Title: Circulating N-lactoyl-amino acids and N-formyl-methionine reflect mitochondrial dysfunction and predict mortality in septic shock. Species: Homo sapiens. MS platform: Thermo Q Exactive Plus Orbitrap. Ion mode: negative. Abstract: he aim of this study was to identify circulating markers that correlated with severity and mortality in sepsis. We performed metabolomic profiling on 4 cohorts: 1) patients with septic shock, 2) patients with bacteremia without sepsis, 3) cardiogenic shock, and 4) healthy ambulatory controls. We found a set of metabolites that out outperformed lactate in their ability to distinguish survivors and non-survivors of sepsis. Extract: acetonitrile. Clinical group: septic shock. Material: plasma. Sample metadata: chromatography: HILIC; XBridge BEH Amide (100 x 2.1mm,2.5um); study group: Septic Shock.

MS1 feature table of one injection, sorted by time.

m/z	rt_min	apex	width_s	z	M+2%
336.971	5.44	7.3e5	9	1	-
490.857	5.44	6.0e5	16	-	-
434.948	5.44	4.9e5	9	-	-
143.970	5.44	3.3e5	13	-	-
436.946	5.44	1.2e5	12	-	-
328.900	5.44	1.1e5	5	-	-
940.807	5.44	8.2e4	5	-	-
117.056	5.44	7.3e4	15	-	-
534.922	5.44	7.2e4	5	-	-
122.025	5.44	6.4e4	15	-	-
254.891	5.44	5.4e4	7	-	-
588.834	5.46	8.9e5	13	1	47
784.787	5.46	6.5e5	8	-	-
132.946	5.46	4.7e5	12	-	-
256.947	5.46	3.6e5	16	-	-
191.056	5.46	2.9e5	5	-	-
650.875	5.46	2.5e5	6	-	-
844.828	5.46	2.3e5	7	-	-
532.925	5.46	2.0e5	8	-	-
214.955	5.46	1.9e5	15	-	-
980.740	5.46	1.8e5	5	-	-
155.925	5.46	1.6e5	8	-	-
630.901	5.46	1.4e5	6	-	-
412.907	5.46	1.4e5	10	-	-
748.850	5.46	1.3e5	6	-	-
510.885	5.46	1.2e5	9	-	-
690.809	5.46	1.1e5	7	-	-
854.738	5.46	9.7e4	6	-	-
71.878	5.46	9.6e4	6	-	-
88.238	5.46	9.2e4	9	-	-
356.923	5.46	9.1e4	13	-	-
489.873	5.46	8.3e4	6	-	-
982.734	5.46	8.0e4	6	-	-
533.881	5.46	8.0e4	5	-	-
71.877	5.46	4.8e4	5	-	-
452.901	5.48	7.8e5	14	1	37
356.940	5.48	6.0e5	10	-	-
550.877	5.48	6.0e5	13	1	47
433.906	5.48	6.0e5	8	-	-
454.918	5.48	5.7e5	9	-	-
237.952	5.48	5.0e5	9	-	-
338.929	5.48	4.9e5	10	-	-
354.924	5.48	4.4e5	14	-	-
604.865	5.48	4.3e5	9	1	46
552.896	5.48	3.7e5	8	-	-
648.853	5.48	3.5e5	12	-	-
786.788	5.48	3.3e5	8	-	-
394.878	5.48	3.2e5	15	-	-
882.764	5.48	3.1e5	8	-	-
160.993	5.48	3.1e5	13	-	-
205.989	5.48	3.1e5	7	-	-
842.829	5.48	2.7e5	8	-	-
436.906	5.48	2.6e5	9	-	-
158.982	5.48	2.6e5	13	-	-
531.883	5.48	2.6e5	8	-	-
884.764	5.48	2.3e5	10	-	-
240.952	5.48	2.1e5	12	-	-
391.896	5.48	1.9e5	12	-	-
293.919	5.48	1.8e5	10	-	-
534.883	5.48	1.6e5	10	-	-
158.067	5.48	1.6e5	10	-	-
122.960	5.48	1.6e5	9	-	-
435.905	5.48	1.5e5	12	-	-
258.964	5.48	1.2e5	13	-	-
314.931	5.48	1.1e5	10	-	-
340.927	5.48	1.1e5	13	-	-
113.001	5.48	9.2e4	12	-	-
788.786	5.48	6.4e4	6	-	-
632.860	5.48	6.4e4	7	-	-
97.977	5.50	5.8e5	14	-	-
108.013	5.50	3.4e5	6	-	-
187.109	5.50	2.4e5	9	-	-
650.852	5.50	2.2e5	12	-	-
158.069	5.50	2.1e5	14	-	-
155.923	5.50	2.0e5	14	-	-
171.006	5.50	1.3e5	15	-	-
159.973	5.50	1.3e5	19	-	-
644.800	5.50	1.0e5	15	-	-
629.860	5.50	1.0e5	9	-	-
338.969	5.50	1.0e5	13	-	-
742.777	5.50	9.3e4	14	-	-
736.797	5.50	7.1e4	8	-	-
228.028	5.52	6.1e5	6	-	-
577.925	5.52	6.0e5	6	1	31
582.934	5.52	5.3e5	6	-	-
156.967	5.52	3.8e5	8	-	-
816.824	5.52	1.5e5	6	-	-
486.955	5.52	9.5e4	5	-	-
115.984	5.52	9.4e4	19	-	-
617.860	5.52	7.1e4	5	-	-
394.895	5.52	6.1e4	10	-	-
316.031	5.54	9.0e5	5	-	-
511.984	5.54	8.2e5	3	-	-
440.948	5.54	7.0e5	5	-	-
191.007	5.54	6.3e5	6	-	-
678.912	5.54	5.7e5	6	-	-
538.924	5.54	4.8e5	5	-	-
175.011	5.54	4.6e5	7	-	-
612.972	5.54	4.6e5	5	-	-
157.014	5.54	4.2e5	10	-	-
609.962	5.54	4.2e5	5	-	-
169.002	5.54	4.2e5	6	-	-
339.960	5.54	4.1e5	6	-	-
170.033	5.54	4.0e5	7	-	-
170.043	5.54	3.7e5	6	-	-
147.017	5.54	3.6e5	6	-	-
244.994	5.54	3.1e5	6	-	-
92.048	5.54	3.1e5	6	-	-
419.016	5.54	2.8e5	3	-	-
205.090	5.54	2.8e5	5	-	-
675.902	5.54	2.8e5	5	-	-
202.080	5.54	2.6e5	6	-	-
437.937	5.54	2.6e5	7	-	-
187.997	5.54	2.6e5	6	-	-
416.005	5.54	2.4e5	5	-	-
190.024	5.54	2.4e5	5	-	-
424.917	5.54	2.4e5	7	-	-
119.045	5.54	2.2e5	7	-	-
344.969	5.54	2.1e5	5	-	-
484.938	5.54	2.1e5	6	-	-
620.870	5.54	2.1e5	5	-	-
718.847	5.54	2.0e5	7	-	-
159.998	5.54	1.9e5	14	-	-
157.008	5.54	1.9e5	14	-	-
442.946	5.54	1.7e5	5	-	-
144.007	5.54	1.6e5	9	-	-
680.911	5.54	1.6e5	6	-	-
172.002	5.54	1.5e5	6	-	-
522.893	5.54	1.5e5	6	-	-
241.984	5.54	1.2e5	6	-	-
222.048	5.54	1.2e5	6	-	-
535.915	5.54	1.2e5	5	-	-
540.922	5.54	1.2e5	6	-	-
323.929	5.54	1.2e5	6	-	-
219.051	5.54	1.1e5	5	-	-
288.984	5.54	1.1e5	6	-	-
386.960	5.54	1.1e5	5	-	-
313.936	5.54	9.9e4	13	-	-
388.977	5.54	9.2e4	6	-	-
113.036	5.54	8.3e4	30	-	-
141.955	5.54	7.7e4	15	-	-
157.022	5.54	7.6e4	13	-	-
680.888	5.54	6.0e4	6	-	-
263.094	5.56	6.9e5	5	-	-
326.939	5.56	3.2e5	7	-	-
582.914	5.56	1.5e5	6	-	-
89.038	5.56	1.3e5	6	-	-
97.965	5.56	8.6e4	19	-	-
257.066	5.58	6.0e5	3	-	-
157.055	5.58	5.4e5	9	-	-
219.038	5.58	4.2e5	7	-	-
91.047	5.58	3.9e5	6	-	-
326.016	5.58	3.8e5	5	-	-
260.084	5.58	3.5e5	5	-	-
423.993	5.58	3.1e5	6	-	-
230.037	5.58	2.5e5	5	-	-
329.035	5.58	1.9e5	5	-	-
168.018	5.58	1.7e5	3	-	-
213.039	5.58	1.6e5	5	-	-
261.134	5.58	1.5e5	6	-	-
265.995	5.58	1.4e5	5	-	-
171.037	5.58	1.1e5	5	-	-
296.918	5.58	7.0e4	14	-	-
271.114	5.60	7.2e5	8	-	-
201.124	5.60	5.4e5	5	-	-
277.134	5.60	5.0e5	8	-	-
205.083	5.60	4.5e5	5	-	-
268.104	5.60	2.8e5	7	-	-
221.031	5.60	2.7e5	5	-	-
116.978	5.60	2.6e5	19	-	-
311.098	5.60	2.2e5	4	-	-
160.968	5.60	2.1e5	19	-	-
274.124	5.60	1.8e5	8	-	-
168.078	5.60	1.8e5	9	-	-
265.075	5.60	1.8e5	7	-	-
297.141	5.60	1.6e5	6	-	-
267.090	5.60	1.3e5	5	-	-
238.093	5.60	1.1e5	8	-	-
393.883	5.60	1.0e5	16	-	-
208.065	5.60	9.6e4	5	-	-
184.073	5.60	8.7e4	5	-	-
196.994	5.60	8.1e4	6	-	-
211.082	5.62	3.1e5	4	-	-
211.075	5.62	2.4e5	5	-	-
350.869	5.62	2.2e5	9	-	-
394.859	5.62	1.5e5	9	-	-
296.882	5.62	1.3e5	7	-	-
93.010	5.62	1.3e5	12	-	-
308.099	5.62	1.3e5	6	-	-
149.045	5.62	1.1e5	6	-	-
448.846	5.62	9.9e4	19	-	-
254.891	5.62	9.8e4	6	-	-
154.062	5.62	9.1e4	5	-	-
215.015	5.62	8.9e4	7	-	-
116.046	5.62	6.2e4	6	-	-
182.032	5.63	6.1e5	6	-	-
252.892	5.63	4.0e5	8	-	-
72.009	5.63	3.5e5	4	-	-
173.093	5.63	3.3e5	5	-	-
155.046	5.63	3.2e5	5	-	-
